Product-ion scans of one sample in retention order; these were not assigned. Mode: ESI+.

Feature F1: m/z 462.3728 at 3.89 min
mz = [125.0941, 137.0632, 163.1116, 173.0762, 196.9745, 199.0526, 208.9762, 213.0440, 220.0318, 233.2228, 236.1508, 239.0890, 248.1472, 249.0856, 266.1451, 269.2093, 285.0351, 291.1331, 318.1846, 327.1509, 341.1485, 343.2011, 351.1291, 355.1685, 367.1279, 392.2554, 400.2505, 401.8249, 428.2091, 430.3286, 430.3658, 431.3529, 436.1574, 441.2307, 441.3394, 462.3778]
intensity = [80, 77, 110, 77, 155, 73, 99, 91, 95, 95, 241, 79, 79, 95, 95, 70, 77, 86, 82, 80, 80, 90, 77, 70, 70, 70, 77, 82, 75, 99, 163, 70, 70, 79, 71, 999]

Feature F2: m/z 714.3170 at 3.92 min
mz = [149.0611, 152.0380, 168.1018, 175.1405, 180.1007, 193.0972, 216.9253, 221.1315, 241.1277, 265.9667, 283.0996, 289.9283, 297.1395, 303.1537, 309.1855, 323.1673, 332.9544, 358.2209, 359.2235, 361.1387, 365.1933, 377.1643, 384.2220, 426.1031, 431.3492, 431.5104, 473.9273, 479.1932, 482.2617, 492.2956, 555.2346, 556.2463, 573.2806, 633.3737, 669.0608, 714.3275]
intensity = [84, 63, 67, 59, 82, 61, 60, 59, 69, 84, 72, 82, 78, 67, 82, 67, 90, 72, 77, 61, 61, 75, 66, 60, 84, 60, 60, 66, 90, 60, 228, 67, 77, 69, 70, 999]

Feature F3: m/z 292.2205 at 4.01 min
mz = [74.9119, 123.1230, 131.0901, 134.9302, 140.1115, 143.0838, 144.1093, 147.1138, 149.0246, 149.1342, 160.1327, 161.1377, 170.9592, 175.0772, 184.8539, 185.1357, 189.1295, 204.9619, 216.1228, 217.1569, 228.1264, 231.2150, 233.1590, 235.1356, 237.1603, 240.1211, 250.2020, 251.1063, 259.1458, 260.1432, 261.1169, 273.1824, 273.2172, 275.1730, 275.2020]
intensity = [256, 226, 241, 241, 266, 231, 261, 256, 251, 482, 999, 266, 261, 231, 231, 226, 241, 286, 341, 226, 241, 276, 402, 241, 236, 301, 241, 236, 271, 256, 236, 331, 386, 236, 316]

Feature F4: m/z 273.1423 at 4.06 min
mz = [119.0864, 121.1040, 124.1166, 131.9369, 133.0962, 147.1162, 149.0999, 151.1508, 159.1187, 161.1425, 162.1345, 175.1483, 182.1470, 187.1230, 190.0750, 191.0641, 193.1192, 194.0940, 195.1002, 198.2363, 209.1517, 213.1660, 216.0262, 218.2019, 219.1352, 225.0405, 230.8943, 235.1996, 239.1690, 244.1503, 253.1130, 253.2342, 259.2387, 271.0801, 271.1525, 273.1460]
intensity = [84, 86, 84, 77, 89, 82, 80, 87, 84, 84, 86, 84, 86, 79, 106, 82, 164, 91, 92, 104, 82, 91, 87, 82, 86, 106, 80, 86, 77, 96, 82, 77, 94, 125, 123, 999]

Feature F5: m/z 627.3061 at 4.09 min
mz = [128.0723, 155.0864, 169.0156, 181.0932, 212.9424, 225.1988, 226.0898, 229.0532, 267.0486, 267.0941, 269.0852, 277.1038, 292.2232, 295.1057, 299.1575, 313.1667, 325.1704, 339.2045, 339.2521, 341.1537, 345.2441, 350.2198, 354.1228, 357.1255, 357.2045, 375.2263, 376.2332, 379.1594, 424.2152, 488.1751, 494.1076, 498.2542, 505.2657, 537.1692, 623.5834, 625.3198]
intensity = [602, 545, 443, 477, 477, 579, 533, 511, 647, 488, 431, 511, 500, 454, 431, 613, 602, 443, 681, 465, 556, 590, 454, 556, 431, 431, 465, 658, 987, 443, 465, 477, 533, 511, 500, 999]

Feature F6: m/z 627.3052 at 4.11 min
mz = [140.1162, 154.1632, 163.0811, 168.0622, 176.0715, 181.0950, 182.0677, 184.0727, 201.0768, 211.0587, 222.1288, 235.1416, 245.1341, 257.7348, 266.1191, 279.1515, 289.1662, 299.9256, 302.9977, 311.1729, 341.2309, 349.1776, 351.1813, 365.1970, 366.1675, 378.2240, 379.1547, 396.2159, 396.2469, 397.2230, 424.2150, 425.2218, 430.0232, 500.2496, 507.1464, 625.2642]
intensity = [265, 349, 289, 313, 265, 614, 283, 265, 313, 295, 301, 265, 259, 343, 385, 325, 289, 277, 259, 289, 391, 265, 271, 265, 331, 313, 999, 788, 313, 415, 746, 349, 313, 337, 307, 277]

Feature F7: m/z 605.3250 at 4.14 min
mz = [100.1218, 103.1011, 114.0971, 134.0950, 135.0991, 155.0764, 155.1136, 161.0542, 203.9857, 204.0978, 210.0767, 213.1591, 214.1290, 221.0841, 232.0905, 241.1543, 241.1883, 242.1577, 275.9124, 322.1840, 334.1449, 335.2316, 338.2374, 365.1844, 366.1861, 367.2030, 402.2373, 402.2798, 414.1868, 474.2001, 540.0885, 547.2351, 552.4902, 562.9578, 588.2498, 603.3611]
intensity = [46, 46, 56, 95, 95, 44, 45, 46, 50, 76, 71, 204, 47, 47, 55, 999, 94, 217, 48, 46, 47, 47, 47, 510, 202, 62, 76, 44, 48, 46, 45, 45, 48, 47, 44, 48]

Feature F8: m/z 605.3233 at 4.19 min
mz = [127.1214, 134.0964, 135.1005, 149.1001, 155.1211, 174.0307, 189.0202, 204.1008, 207.0960, 213.1603, 232.1057, 241.1550, 241.1895, 243.1582, 247.1608, 278.1187, 279.1951, 305.2053, 309.2024, 313.1422, 315.1793, 318.1848, 318.9698, 321.2010, 333.1533, 334.1431, 336.2419, 365.1859, 366.1914, 367.1957, 383.1716, 402.2406, 466.2548, 471.7504, 501.7601, 558.0810]
intensity = [50, 92, 53, 52, 45, 55, 49, 45, 60, 75, 46, 999, 119, 46, 50, 49, 54, 46, 78, 49, 46, 46, 54, 232, 46, 51, 65, 623, 163, 64, 49, 97, 64, 46, 60, 46]

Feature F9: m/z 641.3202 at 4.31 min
mz = [109.1033, 144.0855, 182.0805, 195.1117, 239.1169, 244.1325, 263.1375, 266.0898, 267.1138, 277.1126, 281.0807, 291.1158, 307.1819, 316.9081, 329.2280, 333.1797, 334.2369, 335.1007, 335.2209, 354.1764, 354.2355, 355.0001, 369.1981, 374.1979, 386.1970, 407.1766, 410.2347, 425.3026, 438.2413, 449.9191, 500.2634, 525.3798, 540.4174, 575.7473, 621.9305, 628.5895]
intensity = [440, 356, 398, 872, 398, 373, 508, 449, 669, 491, 406, 381, 398, 389, 356, 381, 398, 356, 406, 686, 373, 440, 389, 398, 364, 373, 999, 356, 982, 432, 635, 364, 381, 415, 373, 449]

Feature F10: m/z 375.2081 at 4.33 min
mz = [99.0474, 123.0833, 129.0586, 132.0147, 174.0649, 175.0115, 177.1640, 188.0746, 189.1296, 192.1056, 193.0811, 200.0508, 207.0960, 231.1427, 235.1399, 245.0687, 251.1033, 277.1105, 285.0587, 289.2171, 294.2141, 295.1674, 297.1814, 319.1653, 329.1665, 332.1849, 333.2087, 338.2010, 340.6761, 341.2083, 341.2605, 356.2085, 373.1933, 373.2307, 373.2600, 375.2121]
intensity = [165, 131, 193, 137, 145, 157, 137, 157, 151, 134, 325, 151, 134, 137, 129, 129, 134, 165, 157, 137, 140, 134, 143, 134, 168, 134, 154, 165, 145, 129, 134, 179, 498, 129, 283, 999]

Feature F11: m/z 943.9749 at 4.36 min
mz = [202.9637, 223.0506, 226.9525, 254.1591, 265.9667, 301.1679, 309.2205, 375.2225, 437.1183, 458.2443, 473.1044, 529.2919, 539.8620, 550.3265, 553.1783, 578.6016, 592.9611, 610.2715, 642.3362, 649.6915, 668.3042, 673.8210, 736.6392, 739.4021, 749.1704, 752.0986, 775.8245, 781.3614, 791.6877, 806.0380, 810.6102, 829.1084, 838.6317, 856.0994, 913.5850, 943.9854]
intensity = [73, 78, 86, 78, 66, 66, 86, 86, 70, 66, 79, 70, 65, 63, 63, 82, 73, 73, 70, 70, 65, 63, 73, 78, 152, 71, 63, 68, 70, 68, 63, 74, 79, 66, 65, 999]

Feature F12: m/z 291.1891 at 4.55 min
mz = [107.0857, 110.9425, 117.0704, 131.0856, 137.0586, 137.1239, 141.1146, 145.1058, 147.1186, 160.0807, 160.1351, 189.1295, 190.1738, 191.1054, 192.0945, 203.0799, 209.0798, 220.9330, 228.1414, 230.9019, 230.9639, 235.1295, 238.0654, 249.0699, 256.1747, 266.1581, 271.1657, 272.1695, 273.1860, 273.2177, 274.1878, 283.0728, 289.1317, 289.2081, 289.2919, 291.1909]
intensity = [176, 108, 85, 83, 85, 83, 104, 83, 93, 114, 278, 174, 87, 83, 124, 99, 91, 93, 97, 112, 87, 87, 91, 95, 195, 100, 89, 95, 184, 89, 131, 108, 137, 126, 91, 999]

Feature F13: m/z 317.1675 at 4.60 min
mz = [91.0564, 115.0638, 117.0751, 125.0595, 131.0855, 133.0710, 140.1398, 141.1335, 145.1074, 153.0556, 157.1055, 165.0901, 180.9778, 189.0885, 189.1323, 199.0611, 201.1106, 207.1646, 221.1533, 227.1414, 228.1474, 244.9097, 247.1043, 255.2008, 258.1919, 258.8800, 263.2083, 269.0852, 269.1375, 271.1558, 290.8881, 299.1984, 303.6875, 315.1031, 315.1577, 315.2267]
intensity = [107, 119, 137, 134, 109, 101, 119, 139, 112, 132, 114, 122, 104, 137, 104, 134, 114, 114, 139, 119, 117, 109, 134, 124, 107, 107, 150, 112, 107, 112, 117, 127, 139, 208, 200, 999]

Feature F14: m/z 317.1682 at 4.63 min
mz = [111.9637, 150.0201, 159.1126, 162.1396, 162.9719, 163.1524, 168.1373, 172.1140, 173.0946, 177.0924, 188.1100, 193.1165, 194.0497, 196.1765, 201.1248, 206.9241, 213.1370, 213.1719, 217.9848, 229.1647, 229.9548, 239.1014, 240.9361, 252.2083, 261.2230, 273.2147, 275.2054, 283.0259, 289.2272, 298.1394, 299.2006, 301.2144, 307.1589, 315.1012, 315.2241, 317.1718]
intensity = [18, 20, 18, 23, 19, 19, 18, 24, 22, 21, 22, 20, 20, 18, 18, 19, 29, 21, 23, 19, 21, 19, 23, 21, 23, 20, 18, 18, 20, 22, 40, 38, 19, 22, 181, 999]

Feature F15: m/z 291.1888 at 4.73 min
mz = [91.0546, 118.9779, 129.0586, 139.0769, 142.1245, 146.1238, 149.0903, 159.1191, 160.1317, 172.1193, 173.1366, 177.0924, 183.0696, 189.1324, 191.2156, 215.0358, 217.1570, 226.9346, 227.0995, 227.1835, 233.0345, 236.1225, 236.1500, 247.1701, 255.1851, 262.0505, 269.1147, 272.1171, 273.2130, 274.1894, 276.1902, 289.1323, 289.1782, 289.2122, 289.2374, 291.1928]
intensity = [19, 20, 25, 24, 38, 29, 20, 40, 48, 24, 19, 24, 22, 20, 19, 21, 18, 24, 20, 21, 19, 21, 29, 38, 25, 19, 24, 19, 37, 20, 19, 33, 59, 19, 26, 999]

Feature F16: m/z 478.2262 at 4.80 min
mz = [149.0587, 163.0761, 163.1447, 170.1951, 185.0462, 200.0649, 207.0673, 211.0645, 212.0633, 238.0654, 239.0868, 265.1461, 271.9496, 289.0885, 291.1632, 299.1920, 303.2265, 307.0962, 307.1276, 307.1590, 315.1886, 321.1239, 335.0131, 336.0777, 341.6686, 351.1628, 368.1011, 389.2380, 397.2063, 402.2400, 415.8777, 441.3228, 463.1184, 476.1135, 476.2359, 478.2321]
intensity = [53, 50, 60, 56, 43, 52, 51, 59, 45, 48, 58, 55, 43, 57, 51, 48, 62, 42, 42, 95, 64, 58, 48, 44, 53, 45, 60, 51, 42, 60, 51, 47, 44, 62, 52, 999]

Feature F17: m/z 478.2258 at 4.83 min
mz = [106.9663, 139.0863, 168.0003, 211.1368, 216.1024, 233.0862, 247.0606, 261.0012, 261.1266, 285.7850, 289.0783, 290.1554, 298.2495, 314.1503, 315.1600, 325.1745, 330.1277, 332.9871, 341.0288, 343.1441, 343.1685, 347.1760, 364.1405, 368.2463, 392.1176, 394.8339, 397.1905, 403.1786, 420.2565, 420.9994, 428.0034, 428.1557, 476.1526, 476.3090, 476.3698, 478.2326]
intensity = [6, 6, 7, 6, 6, 7, 6, 6, 7, 6, 10, 6, 6, 6, 6, 6, 6, 6, 7, 6, 6, 6, 7, 7, 6, 6, 6, 6, 7, 6, 6, 6, 6, 6, 7, 999]

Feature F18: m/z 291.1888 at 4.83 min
mz = [119.0843, 125.1075, 127.0563, 137.0959, 140.1116, 140.9161, 145.1007, 147.0776, 160.1359, 161.1300, 163.0736, 165.0212, 171.1155, 186.1307, 199.1482, 205.1244, 207.1368, 211.0674, 215.0620, 224.1965, 229.0694, 230.0937, 232.1482, 232.9828, 233.0924, 237.1696, 243.0849, 249.1548, 251.1064, 257.1888, 263.3279, 272.1039, 273.2189, 289.1502, 289.1769, 291.1922]
intensity = [40, 39, 45, 45, 40, 47, 44, 45, 71, 43, 46, 43, 39, 45, 40, 47, 51, 96, 49, 37, 42, 43, 55, 39, 165, 37, 39, 58, 40, 37, 39, 57, 43, 203, 146, 999]

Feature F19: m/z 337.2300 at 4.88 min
mz = [169.1036, 207.0977, 273.1811, 279.1584, 287.1955, 291.1971, 301.2215, 319.2251, 320.2256, 321.2165, 321.2736, 333.2000, 335.2191, 337.2343]
intensity = [43, 56, 49, 40, 125, 66, 54, 999, 126, 46, 42, 52, 229, 714]

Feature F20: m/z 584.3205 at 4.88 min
mz = [211.0644, 213.8436, 215.0763, 223.1218, 235.1294, 238.1543, 252.1955, 259.0977, 262.1469, 272.2220, 274.1461, 275.1491, 278.1483, 281.1405, 289.1492, 301.1826, 310.0468, 314.1764, 319.1936, 344.1927, 371.0854, 424.2069, 427.2357, 434.2432, 447.2251, 454.2249, 455.2268, 505.8563, 517.0369, 535.8183, 554.0350, 561.3626, 563.3827, 581.3574, 582.3116, 584.3284]
intensity = [70, 70, 89, 63, 83, 70, 60, 64, 66, 71, 108, 63, 112, 60, 60, 61, 60, 76, 61, 253, 64, 96, 99, 61, 60, 74, 115, 68, 67, 60, 66, 67, 74, 63, 258, 999]

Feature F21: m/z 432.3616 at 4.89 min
mz = [99.0770, 125.0540, 135.0759, 136.9141, 136.9305, 144.1045, 145.1035, 156.9808, 162.1192, 164.1037, 164.1453, 167.0677, 189.1651, 211.0644, 213.0817, 215.1787, 221.0929, 225.0823, 226.1615, 232.1238, 236.0336, 248.1723, 275.1524, 288.6891, 311.2465, 317.1700, 346.2048, 351.1306, 352.3086, 383.2142, 388.3822, 392.1963, 404.1781, 404.2334, 411.1785, 432.3673]
intensity = [64, 71, 59, 51, 60, 62, 62, 65, 51, 53, 63, 54, 55, 80, 54, 49, 65, 53, 67, 55, 51, 58, 50, 80, 59, 50, 60, 101, 62, 53, 51, 64, 60, 53, 69, 999]

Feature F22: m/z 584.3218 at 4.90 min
mz = [132.0809, 136.1257, 162.0629, 171.1075, 193.0831, 207.0958, 223.1305, 233.0981, 236.1344, 269.2124, 270.1472, 274.1484, 291.1927, 297.2772, 299.1194, 299.2144, 301.1469, 313.1723, 318.2589, 328.0405, 334.1718, 344.1938, 344.2337, 345.1996, 346.2010, 350.1762, 418.6867, 419.2559, 426.2357, 432.2412, 448.2403, 449.2414, 454.2311, 512.0298, 582.3066, 584.3286]
intensity = [15, 16, 15, 15, 14, 15, 35, 17, 13, 21, 20, 30, 35, 16, 16, 16, 14, 16, 16, 15, 14, 70, 15, 32, 14, 14, 15, 23, 39, 21, 18, 19, 25, 13, 17, 999]

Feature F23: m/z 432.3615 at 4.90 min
mz = [90.0129, 97.0332, 112.1195, 138.0903, 149.0853, 164.1082, 165.1182, 167.0650, 175.0719, 204.0367, 211.0653, 217.0130, 229.0730, 236.1455, 271.1295, 274.1484, 292.1870, 297.1845, 301.1400, 310.1693, 325.1740, 332.1084, 344.0490, 345.1759, 354.2275, 357.1516, 371.2080, 373.2009, 393.2409, 403.2102, 404.2417, 414.1905, 415.1227, 425.3142, 430.2582, 432.3656]
intensity = [28, 31, 32, 34, 50, 105, 34, 38, 29, 36, 27, 30, 27, 32, 29, 65, 54, 29, 33, 28, 32, 30, 30, 32, 34, 28, 29, 38, 28, 37, 49, 33, 30, 28, 32, 999]

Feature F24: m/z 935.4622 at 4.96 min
mz = [357.1544, 478.2323, 479.2348, 480.2299, 481.2344, 482.2214, 584.3300]
intensity = [54, 999, 280, 478, 77, 42, 101]

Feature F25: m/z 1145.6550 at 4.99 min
mz = [192.0502, 214.0211, 303.1950, 448.2483, 454.3422, 490.1028, 535.9011, 569.1369, 584.3298, 585.3329, 586.3398, 587.3444, 612.2491, 655.0541, 678.2656, 693.3704, 737.2922, 751.2903, 752.3654, 769.3456, 795.2302, 814.6377, 863.2648, 932.3040, 962.3629, 967.7544, 995.2079, 1050.4282]
intensity = [62, 49, 50, 53, 42, 45, 52, 44, 999, 318, 106, 41, 53, 44, 45, 41, 61, 51, 50, 57, 43, 44, 54, 43, 46, 46, 48, 43]

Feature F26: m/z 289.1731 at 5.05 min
mz = [99.0413, 128.1106, 135.0874, 140.1068, 143.9922, 145.1001, 149.0966, 155.0021, 163.1497, 171.1127, 175.1143, 179.1536, 186.9243, 199.1509, 201.1557, 205.2012, 207.8326, 208.1972, 208.8467, 209.1229, 211.0673, 212.0690, 227.0604, 237.2399, 238.1420, 243.2058, 244.9003, 245.1527, 250.0980, 255.2326, 270.1636, 271.0771, 273.2167, 274.2189, 286.3052, 287.1568]
intensity = [342, 378, 378, 414, 378, 378, 450, 567, 333, 405, 423, 468, 441, 342, 360, 423, 495, 441, 369, 405, 495, 396, 351, 342, 369, 396, 342, 342, 405, 405, 459, 396, 999, 450, 468, 495]

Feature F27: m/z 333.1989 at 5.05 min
mz = [116.9954, 119.0848, 125.0610, 135.0789, 147.0462, 177.1055, 181.1232, 204.1130, 207.1016, 209.0855, 215.1416, 219.0969, 223.0653, 229.0803, 230.8943, 233.1346, 234.8883, 238.1052, 238.1298, 241.1646, 245.1162, 247.1325, 255.1531, 266.0155, 267.2242, 279.2049, 283.2308, 284.2222, 297.2428, 301.1573, 304.7601, 313.1730, 317.2160, 331.1525, 331.1891, 333.2023]
intensity = [65, 65, 71, 106, 62, 67, 67, 315, 72, 74, 115, 63, 63, 87, 64, 78, 60, 62, 68, 68, 88, 97, 67, 62, 71, 74, 108, 60, 113, 65, 90, 69, 101, 64, 135, 999]

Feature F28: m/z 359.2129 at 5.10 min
mz = [119.0864, 127.1100, 133.0892, 134.0948, 135.0828, 142.0784, 151.1141, 158.1049, 163.1472, 167.0882, 180.1459, 185.1299, 189.1322, 189.1568, 219.0998, 263.1339, 263.1920, 263.2146, 264.2068, 280.1967, 281.2081, 294.2173, 297.1906, 299.0988, 311.1590, 312.1671, 315.1986, 322.1357, 323.2422, 336.1504, 339.1896, 342.2211, 346.6641, 347.2164, 357.1485, 357.2034]
intensity = [230, 258, 296, 247, 264, 247, 236, 236, 253, 236, 253, 390, 236, 230, 264, 247, 258, 236, 258, 258, 291, 307, 280, 329, 522, 236, 225, 230, 296, 318, 253, 307, 285, 230, 999, 549]

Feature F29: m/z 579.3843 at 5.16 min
mz = [153.0225, 161.0615, 163.8674, 163.9489, 164.1079, 165.1080, 191.0833, 251.1945, 263.1048, 264.1925, 274.1409, 278.1483, 291.1626, 293.2058, 294.2129, 307.1499, 309.1740, 310.1750, 313.1429, 315.1880, 327.1876, 330.1852, 345.1501, 346.1912, 404.2420, 426.2342, 432.2354, 433.2453, 434.2437, 446.7957, 477.2690, 545.3204, 545.4716, 546.3188, 548.1431, 579.3895]
intensity = [193, 180, 109, 144, 795, 133, 109, 120, 122, 109, 213, 146, 681, 400, 115, 149, 999, 213, 120, 204, 262, 109, 113, 113, 131, 111, 833, 502, 151, 109, 109, 435, 120, 218, 115, 768]

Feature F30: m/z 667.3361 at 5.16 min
mz = [161.0970, 162.0862, 164.0738, 166.0915, 221.1274, 222.1269, 231.0968, 244.1295, 249.1043, 252.0615, 257.0067, 266.0692, 266.1190, 267.1147, 291.1935, 293.2110, 297.1983, 309.1725, 311.1341, 315.1491, 315.1878, 347.2609, 380.2087, 381.1635, 393.2224, 395.2115, 396.1000, 422.2455, 436.2577, 437.2510, 464.2498, 472.1823, 516.2676, 568.2683, 601.4675, 667.3453]
intensity = [85, 72, 90, 93, 339, 76, 76, 138, 120, 184, 67, 111, 75, 125, 70, 129, 98, 80, 68, 70, 233, 75, 81, 72, 158, 91, 70, 68, 142, 86, 160, 73, 81, 83, 73, 999]

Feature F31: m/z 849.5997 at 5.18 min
mz = [153.0224, 291.1606, 309.1736, 310.1776, 315.1891, 327.1837, 328.1875, 579.3912, 580.3934, 581.3942]
intensity = [54, 41, 597, 121, 82, 268, 59, 999, 537, 88]

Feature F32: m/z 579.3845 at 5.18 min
mz = [105.0001, 153.0232, 164.1069, 165.1046, 174.0253, 177.1264, 187.1094, 195.1043, 202.0289, 231.1332, 233.1133, 245.1589, 271.2475, 274.1409, 275.1451, 291.1644, 292.1689, 293.2062, 297.1777, 309.1749, 310.1721, 313.1754, 315.1951, 326.1759, 327.1853, 344.1961, 371.1927, 404.2379, 419.2511, 432.2378, 433.2453, 447.2586, 454.2294, 545.3226, 546.3209, 579.3898]
intensity = [54, 193, 559, 71, 54, 54, 58, 57, 57, 54, 63, 66, 56, 165, 80, 389, 83, 181, 60, 443, 152, 79, 56, 57, 121, 90, 57, 146, 90, 409, 127, 64, 76, 151, 157, 999]

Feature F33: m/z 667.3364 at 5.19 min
mz = [133.1007, 147.1210, 163.0938, 177.1082, 192.1348, 201.0766, 203.1138, 221.1270, 222.1284, 226.0836, 239.0889, 266.1158, 275.1807, 291.1588, 297.1434, 303.2401, 309.6648, 315.1918, 316.1878, 321.2628, 335.2115, 377.2026, 379.1609, 383.2140, 395.2133, 398.2608, 436.2466, 437.2776, 464.2495, 465.2671, 508.2045, 584.3165, 609.2929, 623.3799, 642.3558, 667.3435]
intensity = [33, 41, 33, 43, 35, 34, 37, 180, 60, 36, 43, 72, 38, 34, 33, 39, 47, 90, 35, 35, 37, 38, 102, 37, 33, 36, 73, 43, 239, 48, 39, 40, 41, 33, 37, 999]

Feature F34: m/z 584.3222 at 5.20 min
mz = [315.1912, 316.1937, 584.3306]
intensity = [985, 137, 999]

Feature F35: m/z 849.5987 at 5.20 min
mz = [153.0217, 291.1605, 309.1742, 310.1778, 315.1903, 327.1837, 579.3921, 580.3947, 581.3953]
intensity = [46, 45, 559, 90, 51, 153, 999, 312, 88]

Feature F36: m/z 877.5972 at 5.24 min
mz = [309.1725, 315.1904, 316.1927, 584.3296, 607.3885, 608.3952, 609.3994]
intensity = [54, 999, 210, 80, 715, 303, 83]

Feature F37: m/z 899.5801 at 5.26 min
mz = [255.0928, 293.2118, 309.1714, 315.1919, 316.1967, 327.1761, 327.2301, 337.1675, 354.1640, 357.1467, 358.1466, 359.1316, 359.2163, 360.2224, 426.0742, 540.2458, 579.3801, 585.4162, 585.4727, 587.3716, 607.3819, 610.4008, 624.3994, 625.3968, 626.4052, 626.4187, 627.3619, 628.3668, 629.3734, 629.4364, 630.3715, 634.0148, 634.3156, 634.4108, 895.4537, 899.5917]
intensity = [73, 119, 158, 779, 324, 69, 90, 69, 76, 999, 211, 119, 272, 125, 87, 71, 76, 197, 83, 88, 170, 83, 69, 109, 125, 109, 280, 106, 218, 177, 78, 87, 83, 85, 163, 159]

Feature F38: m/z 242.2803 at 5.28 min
mz = [105.0694, 142.0666, 180.9456, 184.1753, 202.9692, 211.1020, 218.0905, 222.0825, 223.0356, 242.2830]
intensity = [234, 61, 48, 56, 49, 53, 80, 50, 67, 999]

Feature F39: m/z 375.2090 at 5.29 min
mz = [105.0686, 137.0958, 149.0975, 157.1030, 169.1346, 181.0824, 187.0752, 194.1300, 202.0940, 203.1649, 206.0946, 207.1388, 235.0806, 236.0153, 246.1161, 247.1324, 257.2046, 271.1721, 275.1293, 287.1301, 293.2091, 294.2201, 295.1603, 299.2056, 301.1746, 304.1142, 315.1922, 316.2037, 318.9056, 329.1686, 333.1548, 337.2443, 358.0964, 359.2206, 373.1966, 375.2145]
intensity = [35, 35, 32, 69, 34, 32, 59, 49, 37, 32, 38, 35, 33, 37, 63, 61, 32, 35, 33, 50, 54, 104, 37, 32, 65, 36, 67, 46, 35, 168, 43, 36, 33, 42, 53, 999]

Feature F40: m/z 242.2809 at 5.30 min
mz = [45.9265, 95.0904, 96.9529, 103.0566, 105.0686, 105.0972, 107.0754, 109.1012, 130.1620, 156.0548, 157.1055, 185.2058, 188.1044, 240.1387, 242.2846]
intensity = [35, 56, 41, 43, 67, 38, 35, 48, 37, 36, 36, 48, 41, 114, 999]

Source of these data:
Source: Cyanobacteria
MS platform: maXis
Study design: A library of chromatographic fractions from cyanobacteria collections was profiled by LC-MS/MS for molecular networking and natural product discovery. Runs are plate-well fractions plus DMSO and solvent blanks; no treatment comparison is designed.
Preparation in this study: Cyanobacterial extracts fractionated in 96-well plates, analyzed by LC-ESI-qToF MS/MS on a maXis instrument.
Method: LC-ESI-qToF MS/MS, maXis
Dataset: Cyanobacteria
